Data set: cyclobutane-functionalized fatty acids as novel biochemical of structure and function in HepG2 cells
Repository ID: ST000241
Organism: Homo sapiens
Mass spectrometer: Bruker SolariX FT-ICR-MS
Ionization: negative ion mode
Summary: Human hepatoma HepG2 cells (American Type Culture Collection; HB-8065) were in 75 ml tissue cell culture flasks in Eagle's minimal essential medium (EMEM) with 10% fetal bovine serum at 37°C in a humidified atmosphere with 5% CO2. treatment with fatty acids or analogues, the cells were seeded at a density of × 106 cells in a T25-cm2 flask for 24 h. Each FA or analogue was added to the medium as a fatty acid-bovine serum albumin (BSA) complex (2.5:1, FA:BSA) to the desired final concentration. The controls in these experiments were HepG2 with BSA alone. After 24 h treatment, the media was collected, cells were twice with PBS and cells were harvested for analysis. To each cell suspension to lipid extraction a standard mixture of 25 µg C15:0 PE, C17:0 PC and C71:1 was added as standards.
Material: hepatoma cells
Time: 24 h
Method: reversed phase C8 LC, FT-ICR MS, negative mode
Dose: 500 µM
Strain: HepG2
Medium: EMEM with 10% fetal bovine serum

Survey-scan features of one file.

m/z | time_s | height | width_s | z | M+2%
1460.007 | 1593 | 8.2e5 | 12 | 1 | 46
755.526 | 1593 | 4.1e5 | 19 | - | -
810.507 | 1593 | 3.3e5 | 19 | - | -
1433.988 | 1593 | 2.5e5 | 12 | 1 | -
857.588 | 1593 | 1.9e5 | 67 | - | -
742.523 | 1594 | 1.8e7 | 19 | 1 | 10
1007.677 | 1594 | 8.0e5 | 10 | 1 | -
1486.013 | 1594 | 7.2e5 | 13 | 1 | 40
371.278 | 1594 | 2.6e5 | 19 | 2 | -
1445.040 | 1594 | 1.7e5 | 21 | 1 | -
1473.006 | 1595 | 2.4e5 | 13 | - | -
1512.023 | 1595 | 2.4e5 | 23 | - | -
719.517 | 1595 | 2.1e5 | 14 | - | -
1449.006 | 1595 | 1.6e5 | 13 | - | -
671.068 | 1595 | 1.4e5 | 147 | - | -
754.522 | 1596 | 7.9e5 | 16 | - | -
870.644 | 1596 | 7.4e5 | 10 | 1 | -
801.528 | 1596 | 2.5e5 | 79 | - | -
724.513 | 1596 | 1.8e5 | 9 | - | -
792.536 | 1596 | 1.7e6 | 30 | 1 | 15
856.585 | 1596 | 2.3e5 | 25 | - | -
751.512 | 1597 | 7.7e5 | 14 | 1 | 34
844.630 | 1597 | 3.5e5 | 9 | 1 | -
1474.016 | 1597 | 2.4e5 | 20 | - | -
811.510 | 1597 | 1.7e5 | 24 | - | -
781.539 | 1597 | 1.6e5 | 16 | - | -
780.374 | 1598 | 1.6e6 | 10 | 1 | -
1016.694 | 1598 | 3.1e5 | 10 | - | -
1152.721 | 1598 | 1.3e5 | 5 | - | -
774.511 | 1599 | 1.5e6 | 114 | - | -
1513.032 | 1602 | 1.9e5 | 16 | - | -
990.679 | 1603 | 7.5e5 | 9 | 1 | -
699.482 | 1603 | 1.9e5 | 29 | - | -
1035.706 | 1603 | 1.6e5 | 4 | - | -
637.577 | 1605 | 3.8e5 | 9 | 1 | -
1415.048 | 1605 | 2.6e5 | 11 | 1 | 47
720.560 | 1605 | 1.9e5 | 10 | - | -
1175.251 | 1605 | 1.3e5 | 4 | - | -
750.527 | 1606 | 4.3e5 | 22 | - | -
239.198 | 1606 | 3.6e5 | 6 | 3 | -
1390.076 | 1606 | 2.9e5 | 8 | 1 | 51
717.552 | 1607 | 6.4e6 | 14 | 1 | 13
854.650 | 1607 | 2.7e5 | 9 | - | -
678.591 | 1607 | 2.3e5 | 14 | 1 | -
256.195 | 1607 | 1.9e5 | 9 | - | -
828.636 | 1609 | 3.0e5 | 9 | 1 | -
818.550 | 1609 | 2.6e5 | 13 | 1 | -
751.530 | 1609 | 2.5e5 | 7 | - | -
780.536 | 1609 | 2.1e5 | 36 | - | -
708.601 | 1609 | 1.5e5 | 9 | - | -
872.655 | 1609 | 1.4e5 | 21 | - | -
1020.689 | 1610 | 4.9e5 | 8 | 1 | -
693.553 | 1611 | 1.9e5 | 17 | 1 | -
719.572 | 1613 | 1.6e5 | 16 | 1 | -
652.576 | 1613 | 1.4e5 | 16 | 1 | -
992.695 | 1614 | 1.9e5 | 8 | - | -
734.542 | 1614 | 1.7e5 | 16 | - | -
1441.057 | 1615 | 2.2e5 | 18 | 1 | 50
858.644 | 1617 | 2.5e5 | 9 | 1 | -
818.444 | 1620 | 2.0e5 | 12 | - | -
1004.694 | 1621 | 2.2e5 | 10 | 1 | -
747.532 | 1621 | 1.6e5 | 35 | - | -
802.541 | 1623 | 1.0e6 | 108 | - | -
794.551 | 1623 | 8.6e5 | 18 | 1 | -
692.606 | 1623 | 1.2e6 | 12 | 1 | 13
802.496 | 1623 | 1.9e5 | 18 | 1 | -
256.195 | 1624 | 5.8e5 | 12 | - | -
731.527 | 1624 | 2.1e5 | 21 | - | -
776.484 | 1625 | 2.1e5 | 20 | 1 | -
666.591 | 1628 | 5.3e5 | 11 | 1 | -
1196.745 | 1628 | 2.3e5 | 10 | - | -
769.568 | 1628 | 1.9e5 | 15 | - | -
776.545 | 1628 | 1.8e5 | 62 | - | -
1034.703 | 1629 | 8.1e5 | 9 | 1 | 27
756.538 | 1629 | 3.0e5 | 35 | - | -
837.524 | 1629 | 2.1e5 | 51 | - | -
256.195 | 1630 | 6.9e5 | 11 | - | -
730.523 | 1630 | 4.3e5 | 31 | - | -
1472.060 | 1631 | 1.8e5 | 39 | - | -
808.404 | 1631 | 1.8e6 | 11 | 1 | 11
757.541 | 1631 | 1.6e5 | 21 | - | -
839.542 | 1634 | 6.0e5 | 43 | 1 | -
872.660 | 1635 | 4.4e5 | 11 | 1 | -
776.508 | 1638 | 2.5e5 | 102 | - | -
820.566 | 1639 | 3.4e5 | 17 | 1 | -
1018.710 | 1639 | 3.0e5 | 10 | 1 | -
700.514 | 1639 | 1.3e5 | 23 | - | -
838.539 | 1640 | 1.2e6 | 45 | - | -
1499.017 | 1640 | 1.5e5 | 36 | - | -
706.621 | 1643 | 1.7e5 | 15 | - | -
856.666 | 1644 | 2.0e5 | 11 | 1 | -
680.606 | 1646 | 3.4e5 | 10 | - | -
1471.057 | 1647 | 2.1e5 | 48 | - | -
247.522 | 1648 | 5.9e5 | 10 | - | -
1474.018 | 1648 | 2.7e5 | 20 | - | -
742.558 | 1648 | 1.8e5 | 23 | - | -
846.474 | 1648 | 1.7e5 | 12 | 1 | -
1498.013 | 1648 | 1.6e5 | 36 | - | -
1609.045 | 1648 | 1.5e5 | 5 | - | -
671.068 | 1648 | 1.3e5 | 56 | - | -
836.521 | 1648 | 4.3e5 | 47 | - | -
1513.034 | 1649 | 8.1e5 | 19 | 1 | -
1500.027 | 1649 | 3.8e5 | 40 | - | -
831.530 | 1649 | 2.7e5 | 23 | - | -
1487.018 | 1649 | 2.2e5 | 13 | - | -
768.584 | 1649 | 2.2e5 | 25 | 1 | -
743.503 | 1649 | 1.4e5 | 28 | - | -
1473.061 | 1649 | 1.4e5 | 4 | - | -
770.543 | 1650 | 2.2e6 | 23 | 1 | -
384.273 | 1650 | 1.5e5 | 18 | 2 | -
768.537 | 1651 | 1.9e7 | 24 | - | -
256.195 | 1651 | 1.0e6 | 15 | 3 | -
384.286 | 1651 | 2.7e5 | 22 | 2 | -
1526.048 | 1651 | 2.6e5 | 30 | 1 | 73
742.523 | 1652 | 1.0e7 | 23 | 1 | 10
1538.047 | 1652 | 1.2e6 | 14 | 1 | 50
1512.030 | 1652 | 9.2e5 | 16 | - | -
247.522 | 1652 | 6.6e5 | 6 | 3 | -
810.507 | 1652 | 2.2e5 | 39 | - | -
1501.030 | 1653 | 3.2e5 | 41 | 1 | 43
793.539 | 1653 | 1.7e5 | 31 | - | -
371.278 | 1653 | 1.5e5 | 25 | - | -
769.540 | 1654 | 8.7e6 | 41 | - | -
256.530 | 1654 | 4.5e5 | 15 | - | -
1488.028 | 1654 | 3.8e5 | 24 | - | -
1475.022 | 1655 | 2.5e5 | 18 | - | -
792.535 | 1656 | 3.2e5 | 27 | - | -
1486.015 | 1656 | 2.5e5 | 20 | - | -
745.527 | 1656 | 2.5e5 | 40 | - | -
742.488 | 1656 | 1.8e5 | 22 | - | -
1529.061 | 1656 | 1.4e5 | 10 | - | -
1515.045 | 1658 | 2.6e5 | 23 | - | -
836.434 | 1661 | 2.0e6 | 10 | 1 | 11
694.621 | 1662 | 7.3e5 | 11 | 1 | -
1463.025 | 1662 | 1.7e5 | 13 | - | -
1489.031 | 1663 | 3.6e5 | 26 | 1 | -
777.530 | 1664 | 1.1e6 | 108 | - | -
815.544 | 1665 | 4.9e5 | 48 | - | -
239.522 | 1666 | 3.3e5 | 11 | - | -
828.556 | 1666 | 3.0e5 | 40 | - | -
778.531 | 1666 | 2.9e5 | 42 | - | -
751.515 | 1666 | 2.5e5 | 39 | - | -
776.527 | 1667 | 2.4e6 | 108 | - | -
1477.036 | 1669 | 1.9e5 | 27 | - | -
803.544 | 1670 | 5.5e5 | 105 | - | -
1462.020 | 1671 | 1.6e5 | 23 | - | -
814.540 | 1672 | 8.8e5 | 42 | - | -
239.522 | 1672 | 5.7e5 | 6 | - | -
718.479 | 1672 | 1.3e5 | 29 | - | -
749.568 | 1674 | 1.6e5 | 40 | - | -
770.553 | 1674 | 9.2e5 | 30 | 1 | -
744.555 | 1674 | 3.6e5 | 23 | - | -
1465.040 | 1674 | 3.4e5 | 17 | - | -
248.194 | 1674 | 2.8e5 | 17 | 3 | -
744.512 | 1674 | 1.9e5 | 36 | - | -
1450.019 | 1675 | 2.8e5 | 22 | - | -
744.538 | 1676 | 4.9e6 | 23 | 1 | 13
787.512 | 1676 | 1.7e5 | 39 | - | -
1491.049 | 1676 | 1.6e5 | 19 | - | -
1464.036 | 1677 | 4.6e5 | 17 | - | -
745.559 | 1677 | 1.8e5 | 23 | - | -
874.504 | 1677 | 1.5e5 | 8 | - | -
718.524 | 1678 | 1.2e7 | 25 | - | -
239.522 | 1678 | 7.0e5 | 18 | - | -
1438.018 | 1678 | 4.7e5 | 18 | 1 | -
721.533 | 1678 | 2.9e5 | 22 | - | -
1466.043 | 1678 | 1.7e5 | 24 | - | -
816.546 | 1678 | 1.6e5 | 22 | - | -
359.277 | 1679 | 1.8e5 | 25 | - | -
829.559 | 1679 | 1.7e5 | 85 | - | -
1478.043 | 1679 | 1.6e5 | 15 | - | -
1451.023 | 1680 | 2.2e5 | 26 | 1 | -
744.565 | 1680 | 1.6e5 | 7 | - | -
719.527 | 1681 | 5.1e6 | 26 | 1 | -
718.565 | 1681 | 1.5e5 | 23 | - | -
239.856 | 1682 | 2.9e5 | 26 | - | -
1440.024 | 1682 | 2.2e5 | 16 | - | -
781.516 | 1682 | 2.1e5 | 24 | - | -
1476.033 | 1684 | 2.0e5 | 27 | - | -
796.568 | 1684 | 1.6e5 | 28 | - | -
786.508 | 1685 | 2.3e5 | 23 | - | -
776.545 | 1685 | 1.7e5 | 17 | - | -
749.567 | 1687 | 1.4e5 | 17 | - | -
864.463 | 1690 | 1.9e6 | 11 | 1 | 13
750.512 | 1690 | 3.8e5 | 83 | - | -
828.511 | 1692 | 2.3e5 | 22 | - | -
829.515 | 1694 | 1.6e5 | 13 | - | -
782.552 | 1695 | 1.5e5 | 25 | - | -
904.698 | 1698 | 1.4e5 | 18 | - | -
890.720 | 1710 | 3.4e5 | 15 | - | -
887.710 | 1712 | 5.8e6 | 15 | 1 | 20
295.925 | 1712 | 3.5e5 | 15 | 3 | -
892.493 | 1718 | 5.3e5 | 5 | 1 | -
747.549 | 1719 | 3.8e5 | 23 | - | -
777.530 | 1720 | 4.0e5 | 32 | - | -
873.695 | 1720 | 2.1e5 | 8 | 1 | -
899.710 | 1720 | 1.7e5 | 9 | - | -
802.541 | 1722 | 4.5e5 | 21 | - | -
768.537 | 1722 | 1.4e5 | 19 | - | -
875.711 | 1725 | 2.7e5 | 8 | 1 | -
